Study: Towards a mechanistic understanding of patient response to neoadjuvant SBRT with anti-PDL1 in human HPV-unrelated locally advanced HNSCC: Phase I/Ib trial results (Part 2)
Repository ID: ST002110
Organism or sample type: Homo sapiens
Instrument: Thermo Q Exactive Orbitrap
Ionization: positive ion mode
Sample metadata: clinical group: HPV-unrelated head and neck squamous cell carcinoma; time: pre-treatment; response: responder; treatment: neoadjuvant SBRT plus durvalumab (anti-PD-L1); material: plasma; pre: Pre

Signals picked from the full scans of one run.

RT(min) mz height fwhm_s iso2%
2.65 103.075 1.5e3 5 -
2.66 84.057 1.3e4 6 -
2.66 385.292 5.6e3 7 -
2.66 140.991 2.8e3 11 -
2.66 772.617 1.9e3 10 -
2.66 363.310 1.9e3 5 -
2.66 198.017 1.8e3 5 -
2.66 800.614 1.6e3 3 -
2.66 268.263 1.4e3 5 -
2.67 111.020 7.0e4 45 -
2.67 341.266 6.8e3 2 -
2.67 228.232 4.9e3 3 -
2.67 336.310 4.4e3 4 -
2.67 182.022 3.0e3 32 -
2.67 408.248 2.4e3 6 -
2.67 793.052 2.3e3 19 -
2.67 252.174 2.0e3 9 -
2.67 819.570 1.8e3 10 -
2.69 544.339 1.9e4 3 -
2.69 112.519 2.4e3 10 -
2.70 566.321 4.9e3 5 -
2.71 568.339 2.7e4 5 10
2.71 112.021 3.6e3 6 -
2.71 121.023 2.7e3 21 -
2.72 132.035 6.3e3 29 -
2.72 590.320 5.0e3 4 -
2.72 178.949 2.2e3 17 -
2.72 781.615 2.0e3 7 -
2.72 87.092 1.7e3 8 -
2.72 137.096 1.6e3 7 -
2.72 113.017 4.6e3 14 -
2.72 195.993 1.7e3 9 -
2.72 340.393 1.6e3 8 -
2.72 185.007 1.5e3 5 -
2.73 783.068 5.0e3 20 -
2.73 773.652 3.6e3 18 -
2.73 224.988 2.6e3 7 -
2.74 181.014 2.1e4 63 -
2.74 141.983 1.9e4 73 -
2.74 770.567 7.4e3 4 -
2.74 769.593 6.5e3 4 -
2.74 208.015 5.1e3 32 -
2.74 790.621 4.6e3 8 -
2.74 333.299 4.0e3 4 -
2.74 82.048 3.2e3 5 -
2.74 867.543 3.1e3 3 -
2.74 429.372 2.9e3 6 -
2.74 130.095 2.3e3 12 -
2.74 775.599 1.7e3 5 -
2.75 121.974 3.5e4 33 -
2.75 102.066 2.8e4 58 -
2.75 184.985 2.5e4 45 -
2.75 731.605 2.0e4 5 -
2.75 812.670 1.7e4 5 -
2.75 355.281 1.5e4 4 -
2.75 787.665 1.2e4 4 -
2.75 79.990 1.0e4 5 -
2.75 399.308 9.0e3 8 -
2.75 217.979 9.0e3 14 -
2.75 350.326 8.8e3 8 -
2.75 443.334 8.1e3 6 -
2.75 570.457 7.7e3 4 -
2.75 96.922 6.4e3 4 -
2.75 689.558 6.1e3 5 -
2.75 112.896 5.9e3 4 -
2.75 122.924 5.5e3 4 -
2.75 790.572 4.7e3 10 -
2.75 158.964 4.6e3 5 -
2.75 797.528 4.3e3 10 -
2.75 808.076 4.1e3 3 -
2.75 767.574 3.9e3 5 -
2.75 326.305 3.4e3 2 -
2.75 717.590 3.4e3 22 -
2.75 818.565 3.0e3 3 -
2.75 527.433 2.9e3 5 -
2.75 184.069 2.9e3 3 -
2.75 773.588 2.8e3 6 -
2.75 395.356 2.7e3 8 -
2.75 254.247 2.4e3 27 -
2.75 125.000 2.3e3 3 -
2.75 98.961 2.1e3 27 -
2.75 240.232 2.0e3 9 -
2.75 772.618 2.0e3 3 -
2.75 720.588 1.9e3 6 -
2.75 754.592 1.9e3 3 -
2.75 192.138 1.6e3 9 -
2.75 258.980 1.6e3 4 -
2.75 666.603 1.5e3 4 -
2.76 106.039 3.5e3 5 -
2.77 311.305 1.5e4 2 -
2.77 824.553 5.3e3 4 -
2.77 487.360 2.9e3 6 -
2.77 476.275 2.3e3 6 -
2.77 368.425 2.0e3 3 -
2.77 184.018 1.7e3 4 -
2.78 81.045 7.5e4 2 -
2.78 113.071 4.9e4 2 -
2.78 112.018 3.4e4 41 -
2.78 104.107 1.8e4 6 -
2.78 132.531 1.8e4 44 -
2.78 394.352 1.2e4 8 -
2.78 482.405 9.6e3 4 -
2.78 454.292 9.6e3 6 -
2.78 526.431 8.8e3 4 -
2.78 71.060 8.6e3 4 -
2.78 438.378 8.3e3 6 -
2.78 90.507 5.9e3 14 -
2.78 133.530 4.6e3 3 -
2.78 218.978 3.3e3 15 -
2.78 107.070 3.2e3 20 -
2.78 490.290 3.1e3 5 -
2.78 182.018 2.9e3 9 -
2.78 130.086 2.8e3 7 -
2.78 815.632 2.3e3 7 -
2.78 754.536 2.3e3 6 -
2.78 179.933 2.2e3 10 -
2.78 250.178 2.1e3 6 -
2.78 98.919 2.0e3 8 -
2.78 198.017 1.9e3 6 -
2.78 216.986 1.5e3 9 -
2.78 468.308 1.1e4 6 -
2.78 377.326 3.8e3 10 -
2.78 311.255 3.2e3 4 -
2.78 151.097 1.7e3 5 -
2.79 337.167 6.8e3 2 -
2.79 130.050 1.5e3 9 -
2.82 756.553 4.5e4 9 -
2.82 480.308 1.6e4 6 -
2.82 795.608 7.2e3 6 -
2.82 700.572 6.9e3 5 -
2.82 210.127 6.3e3 37 -
2.82 770.602 5.7e3 9 -
2.82 502.290 5.0e3 6 -
2.82 531.407 3.1e3 5 -
2.82 185.988 3.0e3 9 -
2.82 818.602 2.8e3 11 -
2.82 469.311 2.6e3 6 -
2.82 793.592 2.5e3 5 -
2.82 745.591 2.4e3 13 -
2.82 772.618 2.4e3 8 -
2.82 427.389 2.2e3 7 -
2.82 825.558 2.1e3 6 -
2.82 343.286 1.9e3 5 -
2.83 226.012 1.4e4 42 -
2.83 216.981 7.4e3 33 -
2.83 79.990 7.3e3 3 -
2.83 809.649 5.0e3 3 -
2.83 820.525 3.7e3 7 -
2.83 856.582 3.2e3 17 -
2.83 224.988 2.5e3 11 -
2.83 820.619 2.0e3 7 -
2.83 115.095 1.4e3 5 -
2.84 84.064 1.1e5 38 3
2.84 269.226 8.2e4 2 -
2.84 111.519 3.3e4 43 -
2.84 97.076 2.7e4 11 -
2.84 223.988 2.3e4 37 -
2.84 112.021 3.3e3 5 -
2.84 123.941 2.8e3 3 -
2.84 87.092 2.1e3 9 -
2.84 155.118 1.5e3 7 -
2.84 544.339 1.3e5 5 -
2.84 140.082 1.2e5 4 -
2.84 81.045 1.1e5 2 -
2.84 113.071 7.1e4 3 -
2.84 131.533 5.2e4 41 -
2.84 95.060 3.6e4 3 -
2.84 566.321 3.4e4 5 -
2.84 179.093 2.9e4 2 -
2.84 163.098 2.3e4 5 -
2.84 757.557 2.3e4 9 -
2.84 122.071 2.2e4 5 -
2.84 98.071 2.1e4 4 -
2.84 71.060 1.9e4 3 -
2.84 215.983 1.8e4 37 -
2.84 138.066 1.7e4 5 -
2.84 734.569 1.6e4 6 -
2.84 124.050 1.3e4 5 -
2.84 161.082 1.3e4 5 -
2.84 85.084 1.2e4 11 -
2.84 152.082 1.1e4 2 -
2.84 117.066 1.1e4 3 -
2.84 100.039 9.5e3 3 -
2.84 76.039 9.3e3 3 -
2.84 110.071 8.3e3 3 -
2.84 120.056 7.2e3 4 -
2.84 149.082 6.4e3 4 -
2.84 774.599 5.8e3 5 -
2.84 175.098 5.1e3 5 -
2.84 797.623 5.0e3 4 -
2.84 154.097 4.5e3 5 -
2.84 148.993 4.4e3 6 -
2.84 751.572 4.2e3 18 -
2.84 747.608 3.7e3 7 -
2.84 177.077 3.7e3 5 -
2.84 797.084 3.7e3 5 -
2.84 175.954 3.6e3 36 -
2.84 152.047 2.9e3 17 -
2.84 706.587 2.7e3 13 -
2.84 733.615 2.6e3 4 -
2.84 214.180 2.5e3 10 -
2.84 817.591 2.5e3 6 -
2.84 867.544 2.4e3 7 -
2.84 167.999 2.3e3 6 -
2.84 199.015 2.2e3 9 -
2.84 767.541 2.0e3 8 -
2.84 155.154 1.8e3 7 -
2.84 212.201 1.8e3 10 -
2.84 841.528 1.7e3 5 -
2.84 181.930 1.7e3 9 -
2.85 120.025 4.5e3 16 -
2.86 520.339 8.3e4 5 6
2.86 542.321 1.7e4 6 -
2.86 256.263 1.4e4 2 -
2.86 482.360 6.2e3 11 -
2.86 227.010 4.2e3 18 -
2.86 794.060 3.1e3 9 -
2.86 184.069 2.4e3 9 -
2.86 354.931 1.8e3 4 -
2.86 747.573 1.8e3 5 -
2.87 209.013 4.3e3 41 -
2.87 219.976 3.6e3 23 -
2.87 114.016 1.6e3 3 -
2.88 207.017 1.0e4 73 -
2.88 726.560 5.7e3 8 -
2.88 91.006 2.8e3 14 -
2.88 771.607 2.0e3 7 -
2.88 614.776 1.9e3 4 -
2.89 140.986 6.3e3 38 -
2.89 543.325 4.7e3 7 -
2.89 343.285 3.1e3 3 -
2.89 745.622 1.6e3 6 -
2.89 282.279 1.8e4 3 -
2.89 702.562 1.6e4 19 -
2.89 184.073 1.1e4 9 -
2.89 174.957 1.1e4 41 -
2.89 796.525 8.8e3 5 -
2.89 824.554 5.7e3 8 -
2.89 798.539 5.5e3 18 -
2.89 742.572 5.3e3 6 -
2.89 793.558 4.4e3 7 -
2.89 733.557 2.8e3 4 -
2.89 512.334 2.7e3 8 -
2.89 820.525 2.6e3 3 -
2.89 781.617 2.5e3 6 -
2.89 820.619 2.4e3 3 -
2.89 690.563 2.3e3 4 -
2.89 774.656 2.3e3 15 -
2.89 848.553 2.2e3 4 -
2.89 778.569 1.7e3 6 -
2.89 105.950 1.6e3 5 -
2.91 163.133 9.3e3 57 -
2.91 96.922 6.1e3 17 -
2.91 151.123 1.8e3 7 -
2.92 701.558 3.3e4 19 -
2.92 794.566 7.6e3 16 -
2.92 779.539 5.4e3 9 -
2.92 516.306 3.9e3 7 -
2.92 227.015 1.8e3 6 -
2.93 494.323 1.6e4 7 -
2.93 268.263 8.8e3 2 -
2.93 103.050 4.3e3 15 -
2.93 766.536 2.9e3 16 -
2.93 791.575 2.3e3 8 -
2.93 834.652 2.3e3 14 -
2.93 195.993 1.9e3 5 -
2.93 312.326 1.5e3 4 -
2.94 250.177 1.6e3 6 -
2.95 81.045 1.2e5 2 -
2.95 140.082 1.0e5 2 -
2.95 113.071 9.0e4 2 -
2.95 99.055 4.3e4 3 -
2.95 163.098 2.6e4 3 -
2.95 98.071 2.5e4 2 -
2.95 122.071 2.1e4 5 -
2.95 179.093 2.0e4 3 -
2.95 138.066 1.7e4 3 -
2.95 136.087 1.2e4 3 -
2.95 124.050 1.2e4 3 -
2.95 110.071 9.0e3 3 -
2.95 120.055 7.1e3 3 -
2.95 161.082 5.9e3 3 -
2.95 149.082 4.2e3 3 -
2.95 135.079 3.9e3 3 -
2.95 138.102 3.0e3 16 -
2.95 139.087 1.6e3 13 -
2.96 226.180 8.9e3 7 -
2.96 209.153 3.8e3 4 -
2.96 336.326 2.6e3 11 -
2.96 226.159 2.1e3 5 -
2.96 438.298 2.1e3 6 -
2.96 743.574 2.0e3 10 -
2.96 188.978 1.9e3 20 -
2.97 105.953 4.0e4 4 -
2.97 768.589 1.4e4 10 -
2.97 778.535 1.0e4 10 -
2.97 830.567 6.9e3 10 -
2.97 723.541 5.9e3 8 -
2.97 839.513 4.2e3 4 -
2.97 752.557 4.1e3 10 -
2.97 797.084 3.4e3 4 -
2.97 770.062 3.3e3 6 -
2.97 584.473 2.9e3 4 -
2.97 155.154 2.3e3 5 -
2.97 836.669 2.2e3 8 -
2.97 698.529 2.1e3 4 -
2.97 818.567 2.1e3 4 -
2.97 198.017 2.0e3 11 -
2.97 666.603 1.7e3 16 -
2.97 98.096 1.5e3 17 -
2.98 236.998 1.2e4 14 -
2.98 521.420 1.1e4 3 -
2.98 183.010 9.3e3 43 -
2.98 496.420 7.8e3 4 -
2.98 561.412 6.6e3 2 -
2.98 795.572 5.9e3 7 -
2.98 452.394 5.9e3 5 -
2.98 784.076 5.3e3 4 -
2.98 792.551 4.7e3 8 -
2.98 730.538 4.0e3 22 -
2.98 570.355 3.6e3 3 -
2.98 841.527 3.5e3 7 -
2.98 798.596 3.3e3 21 -
2.98 837.618 3.1e3 8 -
2.98 808.075 3.0e3 16 -
2.98 125.000 2.0e3 19 -
2.98 631.803 2.0e3 7 -
2.98 129.958 1.9e3 11 -
2.98 172.103 1.8e3 7 -
2.98 677.551 1.7e3 3 -
2.98 754.536 1.7e3 4 -
2.98 778.570 1.5e3 4 -
2.99 228.007 5.4e3 38 -
2.99 90.507 5.3e3 11 -
2.99 408.368 5.2e3 5 -
2.99 163.001 3.7e3 15 -
2.99 258.980 1.9e3 9 -
3.00 81.045 6.6e4 2 -
3.00 104.107 2.1e4 3 -
3.00 84.057 1.6e4 2 -
3.00 163.098 1.2e4 2 -
3.00 366.336 1.0e4 2 -
3.00 71.060 9.2e3 2 -
3.00 98.071 7.9e3 2 -
3.00 176.952 4.8e3 9 -
3.00 132.035 3.8e3 17 -
3.00 508.376 3.3e3 12 -
3.00 125.107 2.3e3 11 -
3.00 164.143 2.3e3 4 -
3.00 771.607 2.1e3 5 -
3.00 182.154 2.0e3 24 -
3.00 717.589 1.9e3 8 -
3.00 256.263 1.8e3 2 -
3.00 482.323 1.8e3 3 -
3.00 312.326 1.8e3 7 -
3.00 90.091 1.7e3 9 -
3.00 394.352 1.6e3 4 -
3.00 98.984 1.4e3 5 -
3.01 112.021 2.9e3 3 -
3.01 364.342 2.8e3 4 -
3.01 133.033 3.0e3 13 -
3.02 244.190 5.9e3 12 -
3.02 209.154 3.0e3 2 -
3.02 227.154 1.9e3 6 -
3.02 229.199 1.8e3 10 -
3.02 216.923 1.6e3 5 -
3.02 636.759 1.6e3 9 -
3.03 469.388 1.0e4 3 -
3.03 299.258 2.3e3 2 -
3.03 198.185 2.1e3 7 -
3.03 240.232 1.5e3 6 -
3.04 81.045 8.7e4 2 -
3.04 113.071 8.5e4 2 -
3.04 71.060 1.5e4 2 -
3.04 123.971 1.4e4 14 -
3.04 84.057 1.4e4 7 -
3.04 563.428 6.9e3 2 -
3.04 102.055 5.0e3 2 -
3.04 865.524 1.6e3 5 -
3.05 547.356 2.1e4 10 -
3.05 110.020 1.1e4 10 -
3.05 562.327 3.8e3 8 -
3.05 140.904 3.6e3 5 -
3.05 733.556 2.6e3 12 -
3.05 86.060 2.5e3 6 -
3.05 153.090 2.5e3 7 -
3.05 142.123 2.3e3 21 -
3.05 79.021 2.2e3 25 -
3.05 818.566 1.9e3 5 -
3.05 530.378 1.8e3 7 -
3.05 522.355 1.8e3 6 -
3.06 791.575 2.0e3 5 -
3.06 792.586 1.8e3 3 -
3.06 183.020 1.5e3 4 -
3.06 540.446 4.0e3 3 -
3.06 820.582 1.9e3 3 -
3.06 87.100 1.7e3 6 -
3.07 524.370 2.4e5 11 -
3.07 80.948 1.1e5 13 -
3.07 546.352 7.4e4 9 -
